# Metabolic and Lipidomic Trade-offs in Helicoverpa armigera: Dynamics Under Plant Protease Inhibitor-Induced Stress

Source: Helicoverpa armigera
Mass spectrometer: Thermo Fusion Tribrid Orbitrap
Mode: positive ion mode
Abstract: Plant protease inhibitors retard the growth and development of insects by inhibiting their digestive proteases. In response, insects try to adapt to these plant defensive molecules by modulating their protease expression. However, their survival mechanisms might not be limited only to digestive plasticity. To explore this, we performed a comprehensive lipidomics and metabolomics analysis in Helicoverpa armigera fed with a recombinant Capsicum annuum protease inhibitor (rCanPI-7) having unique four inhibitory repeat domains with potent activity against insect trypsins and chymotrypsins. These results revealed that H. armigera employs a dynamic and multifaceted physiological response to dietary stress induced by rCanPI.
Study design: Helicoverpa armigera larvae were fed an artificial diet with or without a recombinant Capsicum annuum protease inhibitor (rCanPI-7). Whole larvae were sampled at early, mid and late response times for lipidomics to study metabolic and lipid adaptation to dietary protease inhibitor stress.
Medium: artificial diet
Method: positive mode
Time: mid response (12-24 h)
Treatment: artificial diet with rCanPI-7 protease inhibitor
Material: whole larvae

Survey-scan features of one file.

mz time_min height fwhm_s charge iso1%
918.668 6.84 2.2e5 13 1 58
471.305 6.84 2.2e5 11 1 34
689.493 6.84 2.0e5 19 1 40
687.477 6.84 1.4e5 28 1 52
642.298 6.84 1.3e5 9 - -
523.870 6.84 1.2e5 20 2 45
636.516 6.84 1.0e5 20 - -
919.591 6.84 9.7e4 9 - -
966.589 6.84 7.9e4 9 1 60
828.557 6.84 7.8e4 11 1 64
852.531 6.84 7.6e4 15 - -
634.470 6.84 7.3e4 9 - -
613.440 6.87 1.1e6 25 1 38
812.539 6.87 1.0e6 36 1 49
608.485 6.87 9.9e5 25 1 43
766.519 6.87 8.5e5 17 2 89
870.610 6.87 8.4e5 13 1 48
573.448 6.87 7.0e5 23 1 43
415.339 6.87 6.1e5 11 1 25
591.458 6.87 4.0e5 17 1 45
450.376 6.87 3.6e5 13 1 26
635.422 6.87 3.5e5 15 1 40
834.521 6.87 3.3e5 26 1 51
685.511 6.87 2.8e5 23 1 50
523.319 6.87 2.5e5 9 - -
511.280 6.87 2.4e5 22 - -
682.522 6.87 2.3e5 17 1 47
1022.669 6.87 2.1e5 11 1 50
433.350 6.87 1.9e5 11 1 24
772.509 6.87 1.8e5 11 1 39
284.293 6.87 1.8e5 15 - -
549.373 6.87 1.8e5 13 1 38
523.357 6.87 1.7e5 9 - -
440.308 6.87 1.6e5 9 - -
396.345 6.87 1.5e5 13 1 32
804.548 6.87 1.5e5 28 - -
626.496 6.87 1.5e5 26 1 36
1044.651 6.87 1.5e5 7 1 58
613.479 6.87 1.5e5 15 - -
629.344 6.87 1.4e5 11 1 29
680.506 6.87 1.4e5 23 1 56
705.538 6.87 1.3e5 15 1 48
684.538 6.87 1.2e5 21 1 41
745.530 6.87 1.2e5 9 - -
544.418 6.87 1.2e5 13 1 40
727.519 6.87 1.1e5 13 1 62
628.511 6.87 1.1e5 34 1 46
311.183 6.87 1.1e5 49 - -
499.266 6.87 9.8e4 13 - -
365.103 6.87 9.8e4 27 - -
687.528 6.87 9.7e4 11 1 50
671.482 6.87 9.5e4 17 1 59
373.230 6.87 9.2e4 15 - -
478.384 6.87 9.1e4 11 - -
794.490 6.87 8.6e4 11 - -
875.565 6.87 8.3e4 13 - -
642.490 6.87 8.1e4 30 - -
518.402 6.87 7.9e4 11 - -
537.295 6.87 7.5e4 15 - -
749.503 6.87 7.0e4 7 - -
418.327 6.87 6.9e4 7 - -
770.492 6.87 6.9e4 36 - -
703.521 6.91 1.2e6 15 1 48
725.503 6.91 7.5e5 15 1 41
923.499 6.91 4.9e5 34 1 51
747.485 6.91 2.9e5 15 1 41
940.526 6.91 1.8e5 36 1 50
557.453 6.91 1.6e5 17 1 46
966.625 6.91 1.4e5 13 - -
945.481 6.91 1.3e5 34 - -
631.452 6.91 1.3e5 30 1 56
637.439 6.91 7.3e4 15 1 58
989.445 6.91 6.0e4 23 - -
874.641 6.94 2.6e5 13 1 53
482.417 6.94 6.9e4 19 - -
571.355 6.94 6.7e4 13 - -
611.463 6.94 6.1e4 19 - -
744.506 6.97 9.2e5 19 2 82
826.584 6.97 5.2e5 13 1 47
695.367 6.97 1.2e5 23 1 47
629.474 6.97 1.1e5 23 1 59
647.354 6.97 7.6e4 21 1 46
384.345 7.00 5.0e5 89 1 24
500.464 7.00 3.5e5 13 1 33
407.330 7.00 1.7e5 97 - -
654.490 7.00 1.3e5 36 1 43
426.464 7.00 1.1e5 13 - -
356.314 7.00 9.6e4 13 - -
722.493 7.03 1.2e6 15 2 74
915.497 7.03 6.8e5 11 1 63
984.677 7.03 4.1e5 19 1 50
830.615 7.03 3.4e5 11 1 54
921.578 7.03 2.7e5 9 1 44
457.284 7.03 1.5e5 10 1 33
669.336 7.03 1.4e5 25 - -
921.505 7.03 1.3e5 11 1 50
922.599 7.03 1.3e5 7 1 73
988.709 7.03 9.1e4 13 1 64
510.352 7.03 7.2e4 17 - -
786.524 7.03 6.5e4 25 - -
